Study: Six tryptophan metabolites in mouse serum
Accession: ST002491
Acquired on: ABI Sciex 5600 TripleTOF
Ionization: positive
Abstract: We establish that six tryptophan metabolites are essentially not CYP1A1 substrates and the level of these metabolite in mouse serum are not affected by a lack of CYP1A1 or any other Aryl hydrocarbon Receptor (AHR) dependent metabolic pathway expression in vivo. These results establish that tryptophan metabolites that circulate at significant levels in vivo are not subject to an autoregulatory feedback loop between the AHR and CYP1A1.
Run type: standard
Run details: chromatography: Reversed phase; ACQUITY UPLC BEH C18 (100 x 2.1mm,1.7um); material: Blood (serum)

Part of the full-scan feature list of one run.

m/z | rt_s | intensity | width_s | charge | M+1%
193.1582 | 661 | 3.6e2 | 10 | - | -
233.1511 | 661 | 3.2e2 | 12 | - | -
351.2378 | 661 | 2.6e2 | 29 | - | -
784.5795 | 661 | 2.1e2 | 12 | - | -
269.1360 | 661 | 9.7e1 | 12 | - | -
279.0945 | 665 | 1.3e2 | 36 | - | -
807.5640 | 665 | 1.2e2 | 33 | - | -
381.1896 | 665 | 8.2e1 | 36 | - | -
59.0491 | 665 | 5.8e1 | 33 | - | -
373.2192 | 668 | 8.2e2 | 21 | 1 | 29
447.2923 | 668 | 6.0e2 | 17 | 1 | 37
387.2335 | 668 | 4.9e2 | 21 | - | -
308.2073 | 668 | 3.4e2 | 14 | - | -
401.2150 | 668 | 3.3e2 | 12 | - | -
442.3356 | 668 | 3.2e2 | 19 | - | -
357.1871 | 668 | 2.9e2 | 14 | - | -
223.9901 | 668 | 2.5e2 | 12 | - | -
325.1616 | 668 | 2.0e2 | 45 | - | -
123.0979 | 668 | 2.0e2 | 21 | - | -
251.1632 | 668 | 2.0e2 | 12 | - | -
213.1473 | 668 | 1.9e2 | 26 | - | -
390.7700 | 668 | 1.9e2 | 17 | - | -
184.8849 | 668 | 1.8e2 | 21 | - | -
285.2780 | 668 | 1.6e2 | 24 | - | -
321.1677 | 668 | 1.5e2 | 21 | - | -
70.9921 | 668 | 1.4e2 | 14 | - | -
140.9617 | 668 | 1.3e2 | 14 | - | -
242.8855 | 668 | 1.3e2 | 24 | - | -
275.1610 | 668 | 1.1e2 | 24 | - | -
205.0864 | 668 | 9.9e1 | 29 | - | -
167.9168 | 668 | 8.1e1 | 38 | - | -
141.0693 | 668 | 7.4e1 | 19 | - | -
281.1376 | 668 | 7.0e1 | 12 | - | -
293.8564 | 670 | 4.3e2 | 10 | - | -
309.1668 | 670 | 2.7e2 | 14 | - | -
525.3626 | 670 | 2.5e2 | 26 | - | -
393.2956 | 670 | 2.4e2 | 19 | - | -
128.9692 | 670 | 1.8e2 | 29 | - | -
410.2791 | 670 | 1.7e2 | 31 | - | -
299.1122 | 670 | 1.7e2 | 19 | - | -
320.1640 | 670 | 1.4e2 | 19 | - | -
223.1313 | 670 | 1.3e2 | 31 | - | -
316.1814 | 670 | 1.2e2 | 29 | - | -
69.0445 | 670 | 9.5e1 | 62 | - | -
230.8902 | 670 | 9.4e1 | 50 | - | -
155.0686 | 670 | 8.6e1 | 36 | - | -
155.0019 | 670 | 8.2e1 | 12 | - | -
139.9635 | 670 | 7.9e1 | 36 | - | -
109.1005 | 670 | 7.4e1 | 55 | - | -
94.9651 | 670 | 6.5e1 | 33 | - | -
425.3111 | 672 | 1.8e2 | 36 | - | -
203.1053 | 672 | 1.0e2 | 12 | - | -
271.0942 | 675 | 6.7e2 | 12 | - | -
475.2863 | 677 | 1.9e2 | 24 | - | -
293.1965 | 677 | 1.7e2 | 31 | - | -
387.1993 | 677 | 1.6e2 | 24 | - | -
183.0620 | 677 | 1.2e2 | 40 | - | -
396.2645 | 677 | 1.1e2 | 43 | - | -
249.1802 | 677 | 1.1e2 | 12 | - | -
151.0343 | 677 | 7.3e1 | 31 | - | -
330.1945 | 677 | 6.9e1 | 14 | - | -
403.1868 | 677 | 6.5e1 | 26 | - | -
227.1846 | 677 | 5.5e1 | 14 | - | -
122.9636 | 680 | 7.7e2 | 565 | - | -
467.3176 | 680 | 4.1e2 | 10 | - | -
417.2458 | 680 | 4.1e2 | 10 | - | -
329.1576 | 680 | 3.6e2 | 86 | - | -
209.1168 | 680 | 3.4e2 | 12 | - | -
368.2690 | 680 | 3.3e2 | 10 | - | -
429.2490 | 680 | 3.2e2 | 7 | - | -
227.0896 | 680 | 3.2e2 | 12 | - | -
125.9854 | 680 | 3.2e2 | 33 | - | -
233.0787 | 680 | 2.8e2 | 17 | - | -
253.1817 | 680 | 2.7e2 | 14 | - | -
249.1470 | 680 | 2.2e2 | 31 | - | -
371.3159 | 680 | 2.2e2 | 10 | - | -
279.0903 | 680 | 1.9e2 | 12 | - | -
403.2327 | 680 | 1.9e2 | 7 | - | -
215.0890 | 680 | 1.7e2 | 24 | - | -
83.9397 | 680 | 1.6e2 | 71 | - | -
263.1643 | 680 | 1.6e2 | 52 | - | -
197.1518 | 680 | 1.6e2 | 24 | - | -
125.0929 | 680 | 1.5e2 | 10 | - | -
311.1463 | 680 | 1.5e2 | 31 | - | -
525.2893 | 680 | 1.5e2 | 21 | - | -
243.8858 | 680 | 1.3e2 | 29 | - | -
297.1666 | 680 | 1.3e2 | 50 | - | -
383.3649 | 680 | 1.3e2 | 12 | - | -
307.1525 | 680 | 1.2e2 | 14 | - | -
237.1483 | 680 | 1.1e2 | 24 | - | -
234.0999 | 680 | 9.8e1 | 24 | - | -
279.1222 | 680 | 9.5e1 | 24 | - | -
119.0865 | 680 | 6.2e1 | 24 | - | -
282.0515 | 682 | 4.6e2 | 7 | - | -
505.3349 | 682 | 8.6e1 | 26 | - | -
313.1557 | 684 | 2.5e2 | 24 | - | -
263.1598 | 684 | 9.7e1 | 36 | - | -
240.1964 | 684 | 8.3e1 | 17 | - | -
228.0886 | 684 | 6.6e1 | 17 | - | -
432.2798 | 687 | 1.2e2 | 38 | - | -
382.2801 | 687 | 8.0e1 | 45 | - | -
103.9558 | 687 | 5.9e1 | 24 | - | -
245.1001 | 689 | 2.2e2 | 24 | - | -
337.2247 | 689 | 1.4e2 | 21 | - | -
277.1768 | 689 | 1.4e2 | 67 | - | -
134.0808 | 689 | 1.3e2 | 76 | - | -
239.1618 | 689 | 1.3e2 | 12 | - | -
325.1995 | 689 | 1.1e2 | 59 | - | -
139.1116 | 689 | 9.0e1 | 31 | - | -
381.1902 | 689 | 8.9e1 | 17 | - | -
178.1214 | 689 | 8.9e1 | 26 | - | -
129.0511 | 689 | 8.7e1 | 26 | - | -
355.1074 | 691 | 4.4e2 | 7 | - | -
415.2534 | 691 | 3.7e2 | 12 | - | -
367.2112 | 691 | 2.7e2 | 21 | - | -
358.1976 | 691 | 2.4e2 | 14 | - | -
101.0583 | 691 | 2.1e2 | 12 | - | -
258.8868 | 691 | 1.9e2 | 145 | - | -
67.5228 | 691 | 1.7e2 | 10 | - | -
367.1717 | 691 | 1.6e2 | 12 | - | -
77.9977 | 691 | 1.6e2 | 12 | - | -
373.1841 | 691 | 1.5e2 | 31 | - | -
291.1577 | 691 | 1.4e2 | 24 | - | -
256.0785 | 691 | 1.3e2 | 21 | - | -
140.9959 | 691 | 1.3e2 | 81 | - | -
80.0494 | 691 | 1.2e2 | 86 | - | -
481.2682 | 691 | 1.2e2 | 17 | - | -
212.1361 | 691 | 1.2e2 | 33 | - | -
169.1240 | 691 | 9.0e1 | 19 | - | -
253.9084 | 691 | 8.8e1 | 36 | - | -
341.1582 | 694 | 4.1e2 | 14 | - | -
341.0935 | 694 | 8.7e1 | 17 | - | -
235.1316 | 694 | 6.6e1 | 14 | - | -
309.2072 | 696 | 8.3e1 | 24 | - | -
266.1514 | 699 | 2.4e2 | 24 | - | -
268.1890 | 701 | 3.5e2 | 12 | - | -
55.0084 | 701 | 3.3e2 | 93 | - | -
365.1948 | 701 | 2.2e2 | 36 | - | -
269.1365 | 701 | 1.7e2 | 50 | - | -
257.2475 | 701 | 1.6e2 | 26 | - | -
360.2059 | 701 | 1.2e2 | 45 | - | -
378.2277 | 701 | 1.1e2 | 19 | - | -
171.0625 | 701 | 1.0e2 | 36 | - | -
175.1480 | 701 | 9.2e1 | 24 | - | -
287.1203 | 701 | 9.0e1 | 26 | - | -
123.0802 | 701 | 6.6e1 | 19 | - | -
211.1686 | 703 | 5.2e2 | 12 | - | -
441.2079 | 703 | 3.0e2 | 19 | - | -
459.2547 | 703 | 2.9e2 | 10 | - | -
190.9330 | 703 | 2.8e2 | 88 | - | -
267.1575 | 703 | 2.4e2 | 43 | - | -
481.2617 | 703 | 2.3e2 | 24 | - | -
374.2241 | 703 | 2.2e2 | 17 | - | -
265.1416 | 703 | 2.2e2 | 7 | - | -
303.8841 | 703 | 2.1e2 | 62 | - | -
337.2007 | 703 | 2.1e2 | 12 | - | -
316.1771 | 703 | 2.1e2 | 19 | - | -
384.2984 | 703 | 1.9e2 | 19 | - | -
569.3397 | 703 | 1.8e2 | 24 | - | -
291.1185 | 703 | 1.8e2 | 14 | - | -
131.9665 | 703 | 1.7e2 | 69 | - | -
151.1112 | 703 | 1.7e2 | 26 | - | -
347.1821 | 703 | 1.7e2 | 17 | - | -
137.9642 | 703 | 1.7e2 | 43 | - | -
245.0798 | 703 | 1.6e2 | 43 | - | -
234.0972 | 703 | 1.6e2 | 29 | - | -
233.0787 | 703 | 1.6e2 | 33 | - | -
336.1322 | 703 | 1.4e2 | 19 | - | -
161.0966 | 703 | 1.4e2 | 31 | - | -
130.1586 | 703 | 1.3e2 | 12 | - | -
153.0533 | 703 | 1.1e2 | 17 | - | -
237.1104 | 703 | 9.9e1 | 17 | - | -
158.1532 | 706 | 9.5e2 | 10 | - | -
305.1574 | 706 | 2.0e2 | 48 | - | -
56.0494 | 706 | 2.0e2 | 21 | - | -
311.1820 | 706 | 1.9e2 | 12 | - | -
313.1421 | 706 | 1.6e2 | 19 | - | -
235.1696 | 706 | 1.1e2 | 19 | - | -
185.1532 | 706 | 6.3e1 | 17 | - | -
195.1369 | 708 | 1.5e2 | 14 | - | -
484.3534 | 708 | 8.7e1 | 24 | - | -
279.0940 | 710 | 2.2e2 | 50 | - | -
489.3040 | 713 | 2.5e2 | 14 | - | -
207.1363 | 713 | 1.1e2 | 43 | - | -
213.1460 | 713 | 9.5e1 | 10 | - | -
345.1943 | 713 | 9.5e1 | 19 | - | -
427.2081 | 715 | 5.0e2 | 21 | - | -
383.1838 | 715 | 4.8e2 | 24 | - | -
425.1644 | 715 | 4.5e2 | 7 | - | -
225.9113 | 715 | 2.8e2 | 7 | - | -
185.0786 | 715 | 2.3e2 | 14 | - | -
256.0801 | 715 | 2.3e2 | 14 | - | -
301.0755 | 715 | 2.2e2 | 19 | - | -
264.1577 | 715 | 2.1e2 | 12 | - | -
117.9580 | 715 | 2.0e2 | 33 | - | -
367.2087 | 715 | 1.9e2 | 14 | - | -
56.9643 | 715 | 1.9e2 | 24 | - | -
307.1524 | 715 | 1.6e2 | 14 | - | -
209.9346 | 715 | 1.3e2 | 78 | - | -
320.1669 | 715 | 1.3e2 | 29 | - | -
299.1120 | 715 | 1.1e2 | 17 | - | -
167.1435 | 715 | 1.1e2 | 26 | - | -
186.9830 | 715 | 1.1e2 | 17 | - | -
69.0449 | 715 | 8.8e1 | 12 | - | -
119.0861 | 715 | 6.9e1 | 12 | - | -
476.3103 | 720 | 2.1e2 | 26 | - | -
437.2359 | 720 | 1.7e2 | 90 | - | -
810.5972 | 720 | 1.7e2 | 14 | - | -
503.2967 | 720 | 1.4e2 | 17 | - | -
207.0330 | 722 | 1.1e3 | 7 | - | -
339.0555 | 725 | 4.7e2 | 10 | - | -
471.2356 | 725 | 3.4e2 | 10 | - | -
548.2753 | 725 | 2.6e2 | 12 | - | -
255.1220 | 725 | 2.4e2 | 31 | - | -
525.2922 | 725 | 1.9e2 | 10 | - | -
414.2693 | 725 | 1.7e2 | 38 | - | -
367.1779 | 725 | 1.5e2 | 17 | - | -
311.2229 | 725 | 1.3e2 | 24 | - | -
186.9563 | 727 | 5.1e2 | 21 | - | -
406.2481 | 727 | 3.3e2 | 14 | - | -
273.2548 | 727 | 3.0e2 | 12 | - | -
390.2500 | 727 | 2.0e2 | 17 | - | -
369.1871 | 727 | 1.7e2 | 10 | - | -
293.1356 | 727 | 1.7e2 | 17 | - | -
108.9617 | 727 | 1.6e2 | 24 | - | -
271.0914 | 727 | 1.5e2 | 24 | - | -
415.2457 | 729 | 2.8e2 | 21 | - | -
321.1706 | 729 | 2.0e2 | 26 | - | -
97.9996 | 729 | 1.7e2 | 83 | - | -
341.0940 | 729 | 1.6e2 | 24 | - | -
371.3177 | 729 | 1.6e2 | 17 | - | -
195.1016 | 729 | 1.5e2 | 59 | - | -
185.1526 | 729 | 1.2e2 | 17 | - | -
388.2555 | 732 | 1.8e2 | 26 | - | -
123.0986 | 732 | 1.2e2 | 45 | - | -
332.2079 | 734 | 1.2e3 | 17 | - | -
287.1486 | 734 | 6.0e2 | 10 | - | -
308.2090 | 734 | 3.2e2 | 12 | - | -
113.0590 | 737 | 5.4e2 | 12 | - | -
431.2622 | 737 | 5.0e2 | 38 | - | -
374.2229 | 737 | 1.5e2 | 14 | - | -
357.1535 | 737 | 1.1e2 | 24 | - | -
149.0228 | 739 | 1.1e3 | 10 | - | -
371.1002 | 739 | 6.9e2 | 14 | - | -
236.1644 | 739 | 5.3e2 | 81 | - | -
819.6042 | 739 | 4.9e2 | 21 | - | -
432.2730 | 739 | 4.3e2 | 36 | - | -
184.0579 | 739 | 3.8e2 | 152 | - | -
244.1905 | 739 | 3.5e2 | 52 | - | -
173.0782 | 739 | 3.5e2 | 40 | - | -
393.2965 | 739 | 2.9e2 | 40 | - | -
138.9776 | 739 | 2.6e2 | 64 | - | -
357.1885 | 739 | 2.5e2 | 21 | - | -
271.1169 | 739 | 2.4e2 | 24 | - | -
384.3712 | 739 | 2.3e2 | 12 | - | -
944.4771 | 739 | 1.6e2 | 19 | - | -
87.9363 | 739 | 1.2e2 | 83 | - | -
497.3419 | 741 | 5.3e2 | 17 | - | -
415.0521 | 741 | 4.4e2 | 12 | - | -
293.2074 | 741 | 2.9e2 | 12 | - | -
299.1479 | 741 | 2.6e2 | 67 | - | -
209.1536 | 741 | 2.1e2 | 14 | - | -
403.7764 | 741 | 2.1e2 | 12 | - | -
334.1603 | 741 | 2.0e2 | 19 | - | -
749.5309 | 741 | 1.7e2 | 14 | - | -
415.2503 | 744 | 3.4e2 | 21 | - | -
367.2685 | 744 | 3.0e2 | 40 | - | -
327.1792 | 744 | 2.2e2 | 24 | - | -
325.2008 | 746 | 3.7e2 | 24 | - | -
524.3075 | 748 | 5.9e2 | 12 | - | -
247.1304 | 748 | 5.6e2 | 29 | - | -
266.1730 | 748 | 4.7e2 | 31 | - | -
569.3402 | 748 | 3.8e2 | 21 | - | -
299.1846 | 748 | 3.8e2 | 45 | - | -
341.1591 | 748 | 3.7e2 | 26 | - | -
115.9632 | 748 | 3.3e2 | 38 | - | -
193.1593 | 748 | 3.2e2 | 12 | - | -
267.1560 | 748 | 2.8e2 | 12 | - | -
179.1076 | 748 | 2.5e2 | 26 | - | -
279.1589 | 748 | 2.4e2 | 36 | - | -
849.5402 | 751 | 8.1e2 | 19 | - | -
485.2346 | 751 | 6.7e2 | 24 | - | -
162.0760 | 751 | 6.1e2 | 257 | - | -
792.5872 | 751 | 5.2e2 | 12 | - | -
406.2493 | 751 | 5.0e2 | 21 | - | -
780.0668 | 751 | 3.7e2 | 14 | - | -
415.7545 | 751 | 3.3e2 | 26 | - | -
194.1179 | 751 | 3.0e2 | 14 | - | -
125.9637 | 751 | 2.0e2 | 40 | - | -
858.5048 | 753 | 5.1e2 | 10 | - | -
735.5769 | 753 | 4.9e2 | 29 | - | -
862.4901 | 753 | 3.1e2 | 19 | - | -
438.2611 | 753 | 3.0e2 | 17 | - | -
263.1630 | 753 | 3.0e2 | 29 | - | -
136.1120 | 753 | 2.3e2 | 59 | - | -
353.2291 | 756 | 6.7e2 | 24 | - | -
367.2093 | 756 | 3.4e2 | 31 | - | -
387.2338 | 756 | 3.3e2 | 19 | - | -
351.2141 | 758 | 6.7e2 | 59 | - | -
305.1581 | 758 | 4.4e2 | 21 | - | -
295.2263 | 758 | 3.3e2 | 29 | - | -
865.5256 | 760 | 9.5e2 | 17 | - | -
476.3128 | 760 | 6.2e2 | 19 | - | -
481.2829 | 760 | 5.9e2 | 21 | - | -
307.1880 | 760 | 4.0e2 | 29 | - | -
396.2534 | 760 | 4.0e2 | 17 | - | -
421.2581 | 760 | 3.3e2 | 19 | - | -
281.1715 | 760 | 3.2e2 | 12 | - | -
237.1486 | 760 | 2.4e2 | 29 | - | -
774.5756 | 763 | 8.9e2 | 17 | - | -
504.3467 | 763 | 8.1e2 | 19 | - | -
309.2063 | 763 | 8.1e2 | 24 | - | -
766.5357 | 763 | 7.5e2 | 24 | - | -
770.5736 | 763 | 7.3e2 | 24 | - | -
873.5416 | 763 | 7.2e2 | 14 | - | -
765.5292 | 763 | 5.7e2 | 17 | - | -
841.5116 | 763 | 5.1e2 | 21 | - | -
794.6111 | 763 | 4.9e2 | 33 | - | -
400.2697 | 763 | 4.3e2 | 17 | - | -
311.2203 | 763 | 2.8e2 | 31 | - | -
590.3214 | 765 | 5.7e2 | 14 | - | -
546.3514 | 765 | 5.0e2 | 26 | - | -
763.5966 | 767 | 6.7e2 | 12 | - | -
329.1921 | 767 | 4.7e2 | 29 | - | -
596.2642 | 767 | 4.3e2 | 21 | - | -
751.5454 | 770 | 6.2e2 | 19 | - | -
821.5304 | 772 | 1.2e3 | 21 | - | -
545.3404 | 772 | 9.0e2 | 38 | - | -
518.3212 | 772 | 7.9e2 | 33 | - | -
400.7616 | 772 | 7.8e2 | 17 | - | -
738.5043 | 772 | 7.5e2 | 14 | - | -
816.5905 | 772 | 5.6e2 | 17 | - | -
806.0517 | 772 | 5.4e2 | 21 | - | -
367.2726 | 772 | 4.8e2 | 19 | - | -
889.5266 | 775 | 1.2e3 | 21 | - | -
431.2592 | 775 | 9.0e2 | 12 | - | -
841.5722 | 775 | 7.2e2 | 12 | - | -
754.5333 | 775 | 7.1e2 | 12 | - | -
335.2178 | 775 | 7.0e2 | 10 | - | -
770.6077 | 775 | 6.9e2 | 17 | - | -
393.2300 | 775 | 6.3e2 | 29 | - | -
858.4939 | 775 | 6.2e2 | 21 | - | -
850.5439 | 777 | 1.2e3 | 12 | - | -
863.5170 | 777 | 1.1e3 | 17 | - | -
797.5832 | 777 | 9.2e2 | 21 | - | -
327.2146 | 777 | 8.3e2 | 26 | - | -
745.5568 | 777 | 8.1e2 | 19 | - | -
824.5466 | 777 | 7.6e2 | 26 | - | -
273.1644 | 777 | 6.0e2 | 14 | - | -
803.5518 | 777 | 5.8e2 | 19 | - | -
847.5080 | 777 | 5.4e2 | 24 | - | -
321.2394 | 777 | 4.4e2 | 21 | - | -
285.1314 | 777 | 4.0e2 | 67 | - | -
843.5255 | 779 | 1.2e3 | 24 | - | -
874.5566 | 779 | 1.2e3 | 36 | 1 | 44
500.2762 | 779 | 1.1e3 | 67 | - | -
115.9631 | 779 | 4.6e2 | 12 | - | -
186.2209 | 779 | 4.5e2 | 48 | - | -
319.1909 | 782 | 5.7e2 | 21 | - | -
548.2773 | 784 | 1.2e3 | 36 | - | -
803.0594 | 784 | 1.1e3 | 12 | - | -
826.5468 | 784 | 9.2e2 | 33 | - | -
886.4997 | 784 | 9.1e2 | 14 | - | -
543.3212 | 784 | 8.1e2 | 21 | - | -
413.2658 | 784 | 7.9e2 | 38 | - | -
780.0578 | 784 | 7.4e2 | 21 | - | -
805.0460 | 784 | 7.2e2 | 19 | - | -
717.5217 | 784 | 7.1e2 | 21 | - | -
420.2547 | 786 | 1.2e3 | 26 | - | -
369.3509 | 786 | 1.1e3 | 19 | - | -
505.3469 | 786 | 7.2e2 | 21 | - | -
182.9609 | 786 | 5.4e2 | 45 | - | -
801.0408 | 789 | 1.3e3 | 19 | - | -
842.5854 | 789 | 8.4e2 | 24 | - | -
542.3198 | 789 | 6.7e2 | 21 | - | -
145.9547 | 791 | 5.0e2 | 24 | - | -
69.9930 | 791 | 4.0e2 | 38 | - | -
779.0532 | 794 | 1.2e3 | 43 | - | -
749.5863 | 794 | 1.1e3 | 17 | - | -
876.5048 | 794 | 1.1e3 | 21 | - | -
651.4428 | 794 | 9.7e2 | 31 | - | -
85.9405 | 794 | 5.8e2 | 36 | - | -
821.0290 | 796 | 1.2e3 | 14 | - | -
432.7556 | 796 | 1.1e3 | 21 | - | -
774.5901 | 796 | 1.0e3 | 24 | - | -
788.0509 | 796 | 6.8e2 | 17 | - | -
820.0314 | 798 | 9.8e2 | 36 | - | -
884.4938 | 798 | 9.4e2 | 57 | - | -
858.4877 | 801 | 9.5e2 | 19 | - | -
389.2539 | 801 | 8.0e2 | 21 | - | -
875.4968 | 803 | 1.1e3 | 50 | - | -
882.4956 | 803 | 9.1e2 | 36 | - | -
273.1679 | 803 | 8.9e2 | 19 | - | -
788.5791 | 806 | 8.1e2 | 21 | - | -
894.6002 | 808 | 8.6e2 | 21 | - | -
423.7700 | 810 | 1.1e3 | 31 | - | -
822.5298 | 813 | 1.0e3 | 36 | - | -
873.5565 | 813 | 8.7e2 | 26 | - | -
925.5168 | 822 | 1.1e3 | 24 | - | -
418.7493 | 825 | 1.2e3 | 57 | - | -
